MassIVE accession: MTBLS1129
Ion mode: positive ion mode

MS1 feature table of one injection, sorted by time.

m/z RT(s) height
729.587 462 3.6e3
165.126 462 3.3e3
683.383 462 3.1e3
625.518 462 3.0e3
119.084 462 3.0e3
182.962 462 7.0e3
405.154 462 4.6e3
874.552 462 3.7e3
860.605 462 3.5e3
441.252 463 8.6e3
247.241 463 7.9e3
379.283 463 6.6e3
713.443 463 5.1e3
362.243 463 4.7e3
266.254 463 4.5e3
425.282 463 4.0e3
133.063 463 3.3e3
236.073 464 3.7e3
415.234 465 7.3e3
353.265 465 5.1e3
399.257 465 3.4e3
746.572 466 4.8e3
236.070 466 3.7e3
770.613 467 3.2e3
788.608 467 1.4e4
400.304 468 4.6e3
247.167 468 3.2e3
210.127 468 4.3e3
709.492 468 4.6e3
584.470 468 3.4e3
285.221 469 8.3e3
161.096 469 6.3e3
383.278 469 5.4e3
267.210 469 4.4e3
331.263 469 4.2e3
375.228 469 4.8e3
167.986 470 5.0e3
540.449 470 3.8e3
441.251 470 1.8e4
247.241 470 1.0e4
